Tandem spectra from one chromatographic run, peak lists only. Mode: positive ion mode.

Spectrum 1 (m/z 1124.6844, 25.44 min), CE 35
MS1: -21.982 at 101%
995.5552 : 7.9
1038.6768 : 3.6
1065.7427 : 13.3
1066.6074 : 100.0
1096.5605 : 3.9
1106.6233 : 25.1

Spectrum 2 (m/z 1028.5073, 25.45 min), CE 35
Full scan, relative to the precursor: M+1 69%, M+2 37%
325.2157 : 8.8
363.2502 : 17.5
381.6901 : 10.2
392.4156 : 23.0
399.2648 : 23.7
410.3390 : 100.0
417.3144 : 25.9
435.0775 : 60.8
553.9744 : 15.1
561.3411 : 14.8
572.1507 : 36.2
579.0808 : 10.9
614.4030 : 9.6
896.3489 : 12.5

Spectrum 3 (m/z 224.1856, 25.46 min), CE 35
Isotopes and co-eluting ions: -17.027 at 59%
152.0212 : 3.7
161.1818 : 6.4
166.1723 : 5.3
177.9905 : 7.7
183.0041 : 6.1
187.9641 : 5.7
189.1053 : 14.6
190.0836 : 6.5
197.0411 : 25.3
198.7713 : 4.1
206.1535 : 4.3
207.1713 : 100.0
208.0955 : 18.1
210.1704 : 5.7

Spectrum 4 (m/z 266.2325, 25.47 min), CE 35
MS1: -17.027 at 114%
138.0546 : 4.4
166.0227 : 12.8
167.1261 : 7.9
173.8656 : 4.1
195.0870 : 3.5
202.0587 : 52.7
203.0755 : 4.8
222.1247 : 4.4
223.0178 : 6.3
224.8160 : 4.4
238.0345 : 100.0
239.0393 : 3.9
248.1936 : 9.9
249.0900 : 43.9

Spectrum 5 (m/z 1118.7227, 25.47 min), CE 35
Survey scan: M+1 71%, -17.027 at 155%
1020.1630 : 100.0

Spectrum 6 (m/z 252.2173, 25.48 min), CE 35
151.1734 : 3.2
207.1713 : 100.0
234.0240 : 5.3
235.0085 : 5.0

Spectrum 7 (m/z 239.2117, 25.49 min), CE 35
80.9251 : 10.5
133.1684 : 50.0
163.0905 : 12.6
169.1725 : 14.2
194.2387 : 14.8
195.2158 : 10.2
198.0311 : 47.6
208.1844 : 16.9
211.2180 : 24.3
218.2327 : 21.0
221.2444 : 100.0
226.7724 : 21.4
228.9778 : 13.7
230.8995 : 10.8

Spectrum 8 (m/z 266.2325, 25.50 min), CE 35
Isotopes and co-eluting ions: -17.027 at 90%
166.0543 : 16.5
167.1585 : 5.0
174.0018 : 7.5
202.0919 : 84.4
203.1317 : 3.5
223.1080 : 3.6
230.2034 : 3.0
238.0792 : 100.0
239.1740 : 3.8
248.2013 : 4.3
249.2564 : 4.3
257.0182 : 6.6
257.8550 : 9.8

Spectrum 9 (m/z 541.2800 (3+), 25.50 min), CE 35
491.3212 : 13.0
497.7249 : 3.7
509.6779 : 8.6
525.5610 : 6.9
680.0386 : 4.9
736.5047 : 100.0

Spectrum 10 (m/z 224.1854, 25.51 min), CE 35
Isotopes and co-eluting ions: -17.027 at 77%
161.0834 : 3.4
178.2115 : 6.8
182.8763 : 30.6
187.1044 : 3.1
189.0673 : 5.3
198.9049 : 3.0
201.1717 : 4.8
207.0555 : 100.0
208.1331 : 37.2

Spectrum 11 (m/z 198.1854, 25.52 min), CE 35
71.0330 : 20.3
81.0736 : 55.3
86.0627 : 17.1
97.0925 : 100.0
100.1236 : 48.6
114.1260 : 29.7
123.1194 : 4.9
128.1309 : 24.1
135.0976 : 16.1
138.0176 : 4.6
139.0950 : 15.6
156.1685 : 11.8
180.2133 : 19.4
181.2078 : 7.0

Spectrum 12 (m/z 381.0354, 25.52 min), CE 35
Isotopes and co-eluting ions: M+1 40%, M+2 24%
311.9767 : 30.5
312.9756 : 100.0

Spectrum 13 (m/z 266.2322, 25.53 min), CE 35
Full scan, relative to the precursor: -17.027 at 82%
166.0486 : 10.4
167.0896 : 5.3
174.0632 : 6.7
202.0789 : 53.5
225.0250 : 5.5
238.0632 : 100.0
248.1030 : 7.3
249.1252 : 70.8
258.2639 : 3.4

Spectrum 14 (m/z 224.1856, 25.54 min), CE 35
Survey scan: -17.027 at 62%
153.0517 : 4.0
158.9661 : 4.1
160.9862 : 3.1
179.0373 : 3.2
183.0428 : 3.8
196.0447 : 5.3
197.0688 : 8.8
199.1260 : 4.0
206.2466 : 6.1
207.1651 : 100.0
208.1367 : 13.1

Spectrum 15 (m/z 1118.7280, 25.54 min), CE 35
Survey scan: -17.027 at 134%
558.1765 : 27.2
631.9769 : 11.0
643.5273 : 12.0
742.8833 : 31.4
748.1743 : 100.0
795.5019 : 28.9
925.6376 : 79.4
1054.4651 : 53.9

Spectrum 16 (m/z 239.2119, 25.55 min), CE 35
109.1108 : 6.7
134.1458 : 16.5
137.0597 : 9.9
155.1198 : 11.0
193.1951 : 12.3
195.1864 : 9.0
197.1602 : 17.9
203.0959 : 43.2
203.9532 : 6.9
208.0184 : 24.2
210.2310 : 7.0
211.1716 : 17.9
221.2246 : 100.0
230.2631 : 38.6

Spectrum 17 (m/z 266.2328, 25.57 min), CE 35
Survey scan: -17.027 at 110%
167.0845 : 5.9
173.9391 : 5.0
195.2127 : 4.6
202.0853 : 51.6
220.7921 : 6.7
221.9927 : 5.0
222.9234 : 3.9
237.9510 : 100.0
239.1221 : 3.2
249.1501 : 52.3
258.2818 : 3.1

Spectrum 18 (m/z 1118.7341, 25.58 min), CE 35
420.6885 : 34.9
835.7157 : 22.6
836.7355 : 40.6
895.3732 : 91.9
988.2592 : 100.0
1003.5593 : 36.9
1020.5439 : 21.6
1077.3682 : 68.4
1100.9099 : 12.0

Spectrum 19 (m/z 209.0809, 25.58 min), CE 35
121.1644 : 6.2
131.1006 : 3.3
145.1030 : 3.4
149.1233 : 9.2
153.1475 : 4.2
177.0508 : 100.0
181.0979 : 6.8
191.1185 : 31.0

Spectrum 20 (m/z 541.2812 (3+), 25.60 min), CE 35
491.2983 : 11.0
497.7133 : 3.4
509.7422 : 8.4
525.5572 : 6.7
679.9692 : 5.4
736.5464 : 100.0
737.3834 : 4.8

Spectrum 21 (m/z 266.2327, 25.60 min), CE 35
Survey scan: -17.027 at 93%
138.0993 : 7.9
166.0068 : 12.7
167.0633 : 12.5
174.0948 : 5.6
202.0562 : 59.7
203.0676 : 4.4
223.2339 : 3.9
238.0172 : 100.0
238.9984 : 4.7
248.0609 : 7.7
249.0531 : 7.1
257.9360 : 4.4

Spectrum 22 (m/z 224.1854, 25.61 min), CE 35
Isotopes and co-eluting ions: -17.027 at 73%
182.9792 : 17.1
196.9398 : 8.1
207.1655 : 100.0
208.1070 : 35.4

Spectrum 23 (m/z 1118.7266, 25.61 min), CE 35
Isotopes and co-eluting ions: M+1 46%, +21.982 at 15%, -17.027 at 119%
636.4403 : 50.8
673.7974 : 13.6
783.8079 : 16.2
871.5208 : 25.2
898.4838 : 10.2
956.0293 : 19.6
968.5009 : 25.7
1020.1455 : 100.0
1104.7817 : 17.4

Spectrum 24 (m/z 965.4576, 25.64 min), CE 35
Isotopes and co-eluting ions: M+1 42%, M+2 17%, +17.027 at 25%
592.4130 : 89.0
644.2075 : 47.6
673.3040 : 44.2
717.4865 : 15.8
771.9974 : 41.4
803.1845 : 29.2
827.1501 : 55.0
920.2474 : 100.0
921.6859 : 42.0

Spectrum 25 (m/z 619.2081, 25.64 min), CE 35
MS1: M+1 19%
179.0608 : 6.6
295.0080 : 6.2
308.1458 : 100.0
309.1124 : 13.9
311.1223 : 5.5
325.2282 : 4.6
489.1858 : 4.3
575.3273 : 3.4
587.2888 : 5.4
590.4177 : 3.1
600.9847 : 3.5

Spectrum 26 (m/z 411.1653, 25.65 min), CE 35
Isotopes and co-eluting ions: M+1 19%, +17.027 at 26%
255.1523 : 13.0
265.0374 : 16.4
273.2680 : 100.0
274.3119 : 14.5
325.0306 : 8.2
338.9982 : 9.4
342.0728 : 18.6
343.0652 : 34.9
368.9868 : 7.4
375.2522 : 8.8
393.2524 : 61.8
396.3592 : 19.8
401.9094 : 13.7
402.8328 : 16.7

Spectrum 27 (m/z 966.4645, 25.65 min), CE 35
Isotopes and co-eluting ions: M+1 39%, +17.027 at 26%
521.3776 : 38.5
740.3699 : 62.4
741.5206 : 60.3
852.7394 : 40.5
880.5168 : 77.4
917.0085 : 100.0
924.9322 : 29.8
925.8851 : 50.5
927.2550 : 77.2
930.0566 : 22.1
934.2132 : 19.3
938.6277 : 15.8
948.3979 : 19.4
949.3328 : 16.7

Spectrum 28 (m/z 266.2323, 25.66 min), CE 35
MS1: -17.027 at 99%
119.0695 : 3.8
165.9597 : 8.0
167.0490 : 6.3
174.0153 : 5.7
175.1228 : 3.3
195.1954 : 4.1
201.9447 : 68.7
222.1119 : 3.8
237.9669 : 100.0
249.1389 : 38.9
258.0412 : 5.3

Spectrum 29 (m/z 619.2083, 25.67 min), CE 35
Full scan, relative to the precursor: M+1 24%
179.1689 : 5.8
233.0438 : 6.0
295.0692 : 16.0
308.1767 : 100.0
309.0920 : 9.7
311.1833 : 6.2
324.8878 : 7.2
456.8433 : 4.0
471.3168 : 5.6
486.8124 : 3.7
489.1197 : 4.2
587.2026 : 3.7
600.2253 : 5.9

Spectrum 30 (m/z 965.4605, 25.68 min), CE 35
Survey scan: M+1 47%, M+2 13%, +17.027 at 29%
658.5223 : 100.0
704.7598 : 45.7
749.6265 : 40.9
799.6478 : 56.5
803.5166 : 47.2
842.1758 : 33.3
852.3342 : 31.1
911.2032 : 30.6
914.1017 : 34.8
933.1308 : 35.7
946.8557 : 72.9

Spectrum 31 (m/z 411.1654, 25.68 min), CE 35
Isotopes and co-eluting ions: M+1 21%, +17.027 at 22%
136.1717 : 16.8
159.0043 : 35.4
255.0834 : 37.1
273.3333 : 41.2
274.3101 : 17.3
337.2293 : 11.3
341.3230 : 11.5
342.8860 : 100.0
365.9115 : 19.3
392.3512 : 19.3
393.1862 : 97.9
395.7337 : 29.4
396.3610 : 34.8
402.2759 : 19.3

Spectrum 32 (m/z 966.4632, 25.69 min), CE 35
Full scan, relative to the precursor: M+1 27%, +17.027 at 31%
412.9954 : 16.2
586.0836 : 15.5
588.8483 : 31.4
650.4349 : 18.9
852.8401 : 13.2
861.2764 : 100.0
930.0464 : 75.2
934.5201 : 52.9
943.8467 : 41.6
949.1719 : 14.7

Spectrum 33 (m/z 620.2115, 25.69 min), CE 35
294.8897 : 74.9
308.1138 : 56.6
310.2623 : 62.7
457.8094 : 97.0
460.3019 : 51.9
539.4554 : 75.2
566.3422 : 70.4
582.8687 : 97.4
584.1916 : 51.7
590.4898 : 74.9
601.6691 : 68.7
602.5591 : 100.0
606.3979 : 79.2
611.4207 : 45.8

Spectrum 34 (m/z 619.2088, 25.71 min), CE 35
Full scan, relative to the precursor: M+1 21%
179.1703 : 6.0
232.9634 : 7.5
259.0122 : 5.1
294.8459 : 8.2
308.1555 : 100.0
309.2167 : 22.5
311.1345 : 16.5
324.8765 : 12.7
436.2236 : 7.7
448.4794 : 7.0
454.7971 : 8.3
471.2208 : 6.2
559.4554 : 4.9
587.3607 : 4.8

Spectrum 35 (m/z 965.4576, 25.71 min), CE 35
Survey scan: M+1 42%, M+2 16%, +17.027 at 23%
533.0839 : 22.9
554.9462 : 15.8
592.7178 : 38.2
626.6055 : 26.3
658.1522 : 57.8
717.7834 : 11.4
785.2053 : 13.3
818.1190 : 24.0
852.2559 : 29.3
876.5627 : 24.4
880.8657 : 30.8
919.1220 : 22.5
929.7775 : 100.0
947.2971 : 77.8

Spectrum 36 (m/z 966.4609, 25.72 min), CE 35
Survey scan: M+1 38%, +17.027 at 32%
476.1279 : 22.5
527.9943 : 38.5
730.4505 : 25.8
739.5182 : 24.8
845.3724 : 100.0
880.4064 : 96.7
921.4569 : 72.6
929.6235 : 55.1
948.2295 : 65.1

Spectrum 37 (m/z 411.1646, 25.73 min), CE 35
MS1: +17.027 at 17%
255.2904 : 31.5
273.3420 : 70.2
277.0203 : 18.6
291.1258 : 11.0
342.2208 : 50.9
343.0467 : 77.7
353.1161 : 26.9
368.2736 : 27.3
374.3800 : 15.0
379.2454 : 14.7
393.3169 : 100.0
394.0958 : 12.0
396.1809 : 54.9
400.2300 : 45.9

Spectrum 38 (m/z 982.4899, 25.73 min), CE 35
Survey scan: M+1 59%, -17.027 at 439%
390.0581 : 5.5
435.4040 : 4.6
499.3790 : 17.5
520.5812 : 12.1
658.5024 : 11.7
698.1853 : 10.0
753.1172 : 17.1
766.8227 : 6.0
770.3190 : 5.5
819.8252 : 5.1
820.6072 : 15.9
853.0693 : 100.0
938.3611 : 16.1

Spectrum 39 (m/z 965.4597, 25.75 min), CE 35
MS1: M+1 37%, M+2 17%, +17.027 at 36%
452.2269 : 14.4
489.7991 : 18.1
641.1312 : 75.2
657.4401 : 18.6
672.0917 : 9.4
754.1432 : 46.2
921.3073 : 9.4
947.0745 : 100.0

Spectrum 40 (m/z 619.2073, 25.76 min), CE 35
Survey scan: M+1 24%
308.1867 : 100.0
309.1564 : 85.3
374.7824 : 49.0
435.7805 : 37.5
453.2327 : 50.0
458.7888 : 37.9
464.4045 : 51.8
471.7573 : 93.2
490.2203 : 43.4
528.6322 : 38.0
576.3474 : 45.9
587.3657 : 62.3
592.3010 : 37.2
601.3331 : 70.0

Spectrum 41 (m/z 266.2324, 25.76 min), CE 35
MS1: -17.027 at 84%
146.1905 : 3.1
166.2167 : 3.3
167.1764 : 7.5
174.0241 : 7.2
195.0345 : 5.1
202.0477 : 65.3
202.9709 : 3.2
223.0651 : 5.8
238.0014 : 100.0
247.9564 : 5.8
249.1035 : 16.4
257.3189 : 5.6
258.2433 : 7.7

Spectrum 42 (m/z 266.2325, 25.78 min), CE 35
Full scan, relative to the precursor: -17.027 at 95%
166.1531 : 10.0
167.1635 : 6.6
174.1654 : 4.5
202.0452 : 55.4
222.8614 : 5.8
225.1602 : 3.3
237.9504 : 100.0
248.2481 : 6.0
249.2152 : 9.2
257.9658 : 4.7

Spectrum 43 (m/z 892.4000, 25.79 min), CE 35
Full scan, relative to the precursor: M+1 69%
550.3242 : 35.4
571.5211 : 46.6
612.3019 : 47.7
728.8625 : 33.5
729.9890 : 35.9
737.5505 : 59.1
786.6899 : 35.9
808.4192 : 42.9
817.3688 : 43.9
818.2072 : 100.0
844.4723 : 31.8
846.3417 : 34.7
869.5873 : 47.1
873.8380 : 64.1

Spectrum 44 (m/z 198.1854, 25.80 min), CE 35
67.0528 : 17.0
71.0907 : 14.2
79.1117 : 19.2
83.0553 : 100.0
93.1102 : 32.4
95.0848 : 47.7
97.0918 : 76.6
107.1476 : 70.6
111.1262 : 30.3
125.1367 : 22.8
128.1248 : 27.1
135.1259 : 14.3
163.1707 : 13.5
180.1707 : 18.2

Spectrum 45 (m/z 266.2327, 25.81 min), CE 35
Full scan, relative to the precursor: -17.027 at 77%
166.1492 : 12.6
167.1052 : 5.9
173.8426 : 4.7
195.0076 : 7.7
202.0813 : 59.8
237.9162 : 100.0
248.3037 : 10.2
249.1443 : 22.1
257.3239 : 4.4
258.0502 : 4.9

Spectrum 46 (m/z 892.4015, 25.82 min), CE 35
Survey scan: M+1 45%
356.8962 : 33.3
576.6860 : 46.0
644.2931 : 73.7
712.8625 : 38.4
730.5852 : 61.4
797.4997 : 55.2
802.8228 : 62.0
803.4416 : 35.7
810.5539 : 33.7
816.7755 : 63.7
818.0544 : 100.0
819.2503 : 45.1
842.1548 : 34.7
870.3377 : 74.7

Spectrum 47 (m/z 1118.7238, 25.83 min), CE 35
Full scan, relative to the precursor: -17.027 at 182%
938.6688 : 57.1
1016.8221 : 32.6
1020.1517 : 12.6
1038.1343 : 100.0
1086.3792 : 35.2

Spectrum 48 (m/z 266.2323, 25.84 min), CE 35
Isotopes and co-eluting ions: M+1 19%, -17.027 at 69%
166.1653 : 17.1
167.0151 : 6.8
173.9993 : 4.9
202.0491 : 69.3
203.0681 : 3.2
222.9601 : 4.3
224.9720 : 3.9
237.9609 : 100.0
249.1259 : 50.4
251.1414 : 4.2
258.2048 : 3.4

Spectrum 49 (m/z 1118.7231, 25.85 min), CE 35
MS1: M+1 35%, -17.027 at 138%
480.4095 : 47.4
512.4541 : 100.0
649.8837 : 68.4
795.2930 : 59.1
997.3171 : 65.5

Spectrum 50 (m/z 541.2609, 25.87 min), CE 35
453.6787 : 8.9
456.1315 : 11.9
474.8339 : 5.5
481.8510 : 7.0
482.4771 : 5.5
483.7568 : 6.3
491.3297 : 100.0
497.6869 : 17.1
498.3550 : 15.4
509.7031 : 59.0
520.1907 : 4.1
525.6210 : 42.8
528.9943 : 5.8
533.3214 : 6.0

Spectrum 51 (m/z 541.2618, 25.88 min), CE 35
404.6924 : 4.7
406.6957 : 4.2
456.1746 : 9.8
474.6737 : 11.4
481.9551 : 6.8
483.9166 : 9.5
491.4000 : 100.0
497.9191 : 29.0
504.1727 : 3.3
509.6009 : 57.4
519.3806 : 10.1
524.6726 : 6.5
525.6512 : 54.7
529.1619 : 12.0

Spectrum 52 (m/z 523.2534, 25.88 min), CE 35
173.1580 : 9.6
175.1501 : 4.8
191.2346 : 4.9
201.2491 : 8.1
215.2551 : 4.9
219.1369 : 4.7
257.1613 : 21.6
275.2026 : 100.0
299.1160 : 3.6
461.2004 : 7.1
487.1042 : 6.8
505.0740 : 18.5

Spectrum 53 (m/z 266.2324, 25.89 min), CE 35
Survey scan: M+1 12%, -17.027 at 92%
138.0042 : 3.8
166.0638 : 10.5
167.0895 : 6.5
174.0685 : 4.5
195.1013 : 7.2
202.0475 : 65.9
222.9032 : 3.3
230.0644 : 3.0
237.9866 : 100.0
248.1364 : 9.1
258.3235 : 4.3

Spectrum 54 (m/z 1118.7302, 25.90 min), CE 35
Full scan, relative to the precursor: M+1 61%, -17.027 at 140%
612.6903 : 39.3
666.6776 : 47.7
920.1978 : 48.6
1055.8198 : 100.0
1086.0979 : 99.0
1088.0154 : 44.6
1101.1619 : 40.0

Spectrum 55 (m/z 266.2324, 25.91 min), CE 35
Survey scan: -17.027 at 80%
166.0142 : 13.0
167.0734 : 8.5
174.0229 : 12.2
201.9577 : 68.4
203.0927 : 4.7
220.1938 : 5.1
222.9852 : 3.9
225.1079 : 4.4
238.0206 : 100.0
248.1442 : 8.5
249.0450 : 25.3

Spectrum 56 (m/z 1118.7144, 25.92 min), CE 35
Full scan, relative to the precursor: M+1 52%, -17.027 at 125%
339.3132 : 100.0
601.5617 : 54.6
666.0654 : 82.7
668.3341 : 33.1
758.6912 : 17.4
782.2960 : 23.6
894.8531 : 15.8
973.4160 : 47.1

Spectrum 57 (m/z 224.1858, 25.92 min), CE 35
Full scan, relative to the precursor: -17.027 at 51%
161.1408 : 6.8
168.0042 : 3.0
177.0504 : 3.0
178.1420 : 7.2
183.0573 : 17.6
189.0718 : 4.7
193.0057 : 3.2
197.1163 : 9.4
198.9540 : 3.1
200.7981 : 3.1
206.1832 : 17.5
207.0806 : 100.0
208.0179 : 27.1
209.9198 : 11.7

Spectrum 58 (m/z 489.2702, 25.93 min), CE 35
205.2018 : 81.0
223.1082 : 23.9
241.0355 : 100.0
249.1193 : 3.8
319.2432 : 3.3
331.2342 : 10.6
399.0908 : 5.3
417.2566 : 4.1
435.2970 : 12.0
453.1992 : 15.4
462.1178 : 3.1
471.1055 : 21.5
478.3622 : 6.2
480.6982 : 4.3

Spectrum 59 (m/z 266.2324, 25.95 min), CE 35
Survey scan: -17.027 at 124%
166.1236 : 9.9
167.0551 : 7.9
174.0774 : 4.3
195.1843 : 4.2
201.9813 : 39.9
203.1213 : 4.0
222.2330 : 3.8
223.1120 : 3.0
237.9574 : 100.0
249.2128 : 10.8
257.2978 : 9.3
258.2342 : 3.0

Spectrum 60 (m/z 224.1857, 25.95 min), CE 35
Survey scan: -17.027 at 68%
159.1821 : 3.5
161.9810 : 4.1
177.9908 : 9.4
182.1810 : 5.9
183.0904 : 48.4
188.1609 : 7.2
190.0341 : 3.1
193.2461 : 4.3
196.1688 : 3.4
197.0139 : 5.9
200.9731 : 4.4
203.9635 : 4.8
207.1986 : 100.0
208.1687 : 71.5

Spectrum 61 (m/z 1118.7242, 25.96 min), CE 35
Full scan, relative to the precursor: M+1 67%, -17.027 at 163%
564.3936 : 37.6
651.8655 : 21.0
1100.3687 : 100.0

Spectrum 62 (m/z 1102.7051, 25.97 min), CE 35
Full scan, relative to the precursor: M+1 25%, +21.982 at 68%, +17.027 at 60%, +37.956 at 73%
339.3433 : 5.9
485.3954 : 10.6
486.2938 : 27.3
607.2505 : 10.0
647.2244 : 19.2
648.2965 : 31.6
665.2610 : 71.9
666.2529 : 100.0
892.2302 : 11.9
893.1692 : 8.0
989.4634 : 6.8
1044.3094 : 25.6
1084.1145 : 7.0
1084.7842 : 35.8

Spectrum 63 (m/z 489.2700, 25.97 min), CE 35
149.0891 : 7.2
205.2162 : 100.0
223.1984 : 41.3
241.1628 : 64.3
283.0298 : 6.9
319.3478 : 5.1
331.2041 : 8.0
349.3317 : 4.4
386.1382 : 4.8
398.9678 : 6.6
409.2672 : 5.1
435.1939 : 20.2
453.3546 : 19.1
471.2666 : 41.9

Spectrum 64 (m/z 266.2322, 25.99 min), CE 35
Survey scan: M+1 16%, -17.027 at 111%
166.1033 : 11.4
167.0576 : 7.0
174.0138 : 6.5
201.9514 : 65.1
203.0768 : 3.3
223.0432 : 3.1
225.0704 : 3.1
237.9407 : 100.0
238.8228 : 3.7
249.0926 : 9.2

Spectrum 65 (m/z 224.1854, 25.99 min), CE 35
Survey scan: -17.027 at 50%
159.0461 : 4.2
161.1365 : 12.4
168.1868 : 3.2
170.0369 : 3.1
178.1154 : 17.8
183.0981 : 44.7
187.0723 : 5.3
196.2169 : 5.6
197.0752 : 4.8
199.1969 : 4.7
207.0993 : 100.0
208.0833 : 88.7
214.9895 : 6.2

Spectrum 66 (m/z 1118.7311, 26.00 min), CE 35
323.2006 : 63.4
648.1354 : 39.1
730.1542 : 59.2
795.6238 : 86.6
834.1965 : 61.0
924.5717 : 66.1
989.5150 : 17.1
1030.7864 : 18.7
1074.4460 : 100.0
1100.4861 : 66.8

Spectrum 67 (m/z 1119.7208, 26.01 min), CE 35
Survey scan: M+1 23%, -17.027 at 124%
340.3759 : 47.3
492.3393 : 33.0
633.5614 : 100.0
771.9238 : 31.3
777.3835 : 64.7
833.3760 : 40.5
919.5079 : 47.9
939.0907 : 76.5
1021.0955 : 39.9
1062.5730 : 39.8

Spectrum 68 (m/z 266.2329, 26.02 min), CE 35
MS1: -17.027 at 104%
138.1045 : 5.2
166.0335 : 8.9
167.1182 : 14.0
174.0489 : 13.6
174.9820 : 5.2
194.9389 : 7.6
201.9654 : 68.9
203.1205 : 6.1
221.0803 : 6.6
236.8516 : 3.6
237.9222 : 100.0
249.1450 : 21.4
257.1220 : 18.8
258.0252 : 20.4

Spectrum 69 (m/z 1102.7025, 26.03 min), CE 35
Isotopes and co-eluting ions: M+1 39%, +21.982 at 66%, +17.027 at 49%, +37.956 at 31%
485.3072 : 20.5
486.2838 : 15.9
504.2444 : 9.5
608.3415 : 13.9
647.3149 : 25.7
648.3505 : 21.1
665.2986 : 69.3
666.2749 : 100.0
892.3967 : 13.0
893.3506 : 9.1
971.1284 : 8.4
989.6216 : 6.9
1044.4121 : 28.5
1084.5081 : 42.5

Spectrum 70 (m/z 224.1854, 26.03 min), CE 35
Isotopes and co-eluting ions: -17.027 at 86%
161.0845 : 5.6
178.2102 : 8.8
182.9659 : 42.2
189.0566 : 3.1
196.0375 : 7.4
197.0898 : 5.6
207.0841 : 100.0
208.1384 : 39.6
210.1010 : 3.9

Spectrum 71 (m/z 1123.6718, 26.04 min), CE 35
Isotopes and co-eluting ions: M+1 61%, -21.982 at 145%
995.6831 : 5.7
1038.5731 : 4.0
1065.7568 : 20.3
1066.6007 : 100.0
1067.5422 : 3.1
1096.5641 : 4.3
1105.9791 : 3.3
1106.6921 : 24.6

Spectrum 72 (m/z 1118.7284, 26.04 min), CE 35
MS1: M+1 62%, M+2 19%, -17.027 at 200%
707.1330 : 39.8
824.5239 : 65.0
1075.6018 : 29.6
1100.5734 : 100.0

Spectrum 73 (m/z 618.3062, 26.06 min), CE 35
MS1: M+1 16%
274.1553 : 4.9
285.1699 : 4.8
299.2469 : 6.9
368.3286 : 4.3
386.2545 : 8.0
453.3306 : 24.7
471.2632 : 100.0
489.2056 : 32.3
600.2374 : 5.8

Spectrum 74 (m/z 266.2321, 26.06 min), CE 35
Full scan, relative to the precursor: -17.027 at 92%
137.9908 : 5.1
166.0321 : 8.4
167.0139 : 5.1
174.0537 : 7.5
201.9850 : 52.3
238.0439 : 100.0
248.2226 : 7.5
249.1646 : 12.1

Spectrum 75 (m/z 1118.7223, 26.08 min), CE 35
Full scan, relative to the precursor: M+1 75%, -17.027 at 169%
663.3066 : 12.0
729.4212 : 15.4
1004.4666 : 39.4
1078.8774 : 100.0

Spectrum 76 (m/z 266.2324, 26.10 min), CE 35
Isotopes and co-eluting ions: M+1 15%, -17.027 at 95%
119.0903 : 3.4
166.0597 : 10.8
167.0407 : 7.5
174.1226 : 10.7
201.9823 : 52.6
203.0437 : 3.0
222.9288 : 11.2
237.9909 : 100.0
238.9686 : 3.6
248.2226 : 3.3
249.1968 : 9.0
251.0338 : 4.1
257.0382 : 9.3
257.9897 : 7.2

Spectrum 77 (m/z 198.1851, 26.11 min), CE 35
69.0587 : 43.9
97.0594 : 100.0
100.0944 : 27.7
105.0721 : 8.5
109.1273 : 15.3
111.1525 : 38.6
121.1154 : 47.6
125.1598 : 30.1
135.1156 : 14.4
138.0051 : 6.4
139.1638 : 13.2
163.1583 : 15.1
180.1401 : 27.0
181.1149 : 12.3

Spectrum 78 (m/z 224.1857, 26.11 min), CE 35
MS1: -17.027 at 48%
161.1501 : 4.2
178.1467 : 8.2
179.0477 : 3.4
183.0462 : 33.9
188.0320 : 3.2
189.0448 : 5.4
193.1370 : 3.4
196.1721 : 11.9
196.9944 : 4.5
206.1235 : 12.3
207.1572 : 100.0
208.1829 : 49.2
210.1264 : 3.7

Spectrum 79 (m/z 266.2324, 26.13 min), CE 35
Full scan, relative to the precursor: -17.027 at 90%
166.0288 : 15.1
167.1430 : 7.7
173.9649 : 8.5
175.0660 : 3.3
195.1075 : 5.4
202.0975 : 59.4
223.1776 : 5.6
225.0487 : 3.9
237.9312 : 100.0
239.0827 : 3.8
248.0542 : 6.8
249.0670 : 28.8
257.8586 : 8.0

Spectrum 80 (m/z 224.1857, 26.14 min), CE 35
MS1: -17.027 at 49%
160.1810 : 4.1
178.1100 : 4.8
183.0242 : 59.4
193.1672 : 4.7
197.0315 : 9.8
200.9369 : 5.6
206.2171 : 12.2
207.1423 : 100.0
208.2118 : 56.1
210.1531 : 6.9
214.9962 : 3.9

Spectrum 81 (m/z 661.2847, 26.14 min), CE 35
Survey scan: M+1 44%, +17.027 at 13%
488.2655 : 4.8
520.0648 : 6.1
611.2230 : 65.6
629.1330 : 27.7
643.2115 : 100.0

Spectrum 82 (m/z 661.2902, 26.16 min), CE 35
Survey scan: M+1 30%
488.2748 : 6.8
520.2032 : 5.0
611.1569 : 69.4
629.1362 : 27.0
643.2333 : 100.0

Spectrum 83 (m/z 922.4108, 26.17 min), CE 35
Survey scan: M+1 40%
411.9468 : 15.4
677.9053 : 49.6
757.4813 : 23.4
760.1595 : 22.5
767.6751 : 27.4
770.0610 : 30.7
789.2154 : 17.1
790.0584 : 100.0
840.2017 : 57.0
852.3153 : 20.4
869.4479 : 18.1
873.8520 : 79.8
889.2319 : 67.8
904.5001 : 28.2

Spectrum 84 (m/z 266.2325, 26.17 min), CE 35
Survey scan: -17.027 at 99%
137.9540 : 3.6
166.0307 : 17.8
167.0538 : 4.7
171.0674 : 3.1
174.0934 : 10.1
195.2262 : 5.3
202.0193 : 48.0
202.9202 : 3.1
223.1177 : 6.1
224.9743 : 4.5
237.9765 : 100.0
238.9686 : 3.4
249.0106 : 43.6
258.2680 : 3.9

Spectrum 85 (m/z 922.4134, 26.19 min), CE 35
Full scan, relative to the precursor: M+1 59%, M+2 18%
336.8797 : 59.8
343.2722 : 50.2
370.3940 : 47.9
598.0566 : 20.1
751.1168 : 19.8
760.8962 : 30.7
789.7329 : 8.6
809.0597 : 29.2
844.2349 : 26.0
860.5945 : 100.0
909.8414 : 43.7

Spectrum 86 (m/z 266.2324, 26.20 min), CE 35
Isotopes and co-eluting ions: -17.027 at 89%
166.1733 : 17.5
167.0790 : 9.2
173.9365 : 4.6
201.9948 : 59.5
220.0076 : 3.6
222.1656 : 3.9
222.9847 : 4.2
225.1253 : 4.1
238.0163 : 100.0
249.1346 : 57.5
258.2154 : 4.5

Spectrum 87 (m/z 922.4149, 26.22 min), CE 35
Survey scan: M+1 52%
551.3192 : 38.8
553.6050 : 11.4
647.0469 : 13.6
663.5361 : 9.9
667.0907 : 37.5
677.4652 : 7.4
724.3480 : 25.3
790.0111 : 100.0
824.5269 : 6.1
843.5742 : 7.5
851.9138 : 29.2
853.4245 : 7.6
878.2347 : 10.7

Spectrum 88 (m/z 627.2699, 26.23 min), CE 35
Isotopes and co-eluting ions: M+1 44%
314.1594 : 100.0
414.2358 : 10.4
415.3629 : 17.7
416.3594 : 5.3
448.0912 : 5.5
548.0355 : 4.4
549.3753 : 3.4
583.7015 : 11.2
593.9457 : 4.4
595.2849 : 8.3
609.2621 : 33.7
610.3193 : 9.5
615.4302 : 4.9

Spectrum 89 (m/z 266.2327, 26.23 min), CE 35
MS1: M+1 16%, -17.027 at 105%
166.1257 : 12.4
167.0748 : 5.5
174.0948 : 5.6
195.0445 : 6.5
201.9650 : 45.9
238.0201 : 100.0
249.0669 : 16.5

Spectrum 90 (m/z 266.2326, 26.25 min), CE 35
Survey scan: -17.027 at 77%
138.1103 : 3.6
165.9781 : 10.8
167.1465 : 4.6
174.0918 : 7.5
195.0930 : 4.5
202.0809 : 45.7
238.0466 : 100.0
248.2178 : 6.3
249.1553 : 35.2
257.3207 : 35.2
258.1037 : 6.3

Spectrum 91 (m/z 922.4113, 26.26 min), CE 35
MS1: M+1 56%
467.4026 : 36.7
594.4767 : 56.0
613.3300 : 37.4
677.9605 : 69.8
709.8109 : 32.8
760.4543 : 37.3
770.3331 : 31.6
776.1104 : 50.2
790.2563 : 100.0
793.5710 : 32.4
841.6800 : 51.9
890.3591 : 32.6
899.9894 : 40.9
904.1299 : 70.7

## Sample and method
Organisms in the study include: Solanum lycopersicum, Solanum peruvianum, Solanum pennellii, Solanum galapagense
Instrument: LTQ-FT (Thermo Fisher Scientific)
This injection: tissue: fruit; organism: Solanum galapagense; cultivar: LA1408
Dataset: Comparison of fruit metabolites among tomato varieties 2
